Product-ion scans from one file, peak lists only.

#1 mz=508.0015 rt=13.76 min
348.069	22
410.027	100
428.034	4
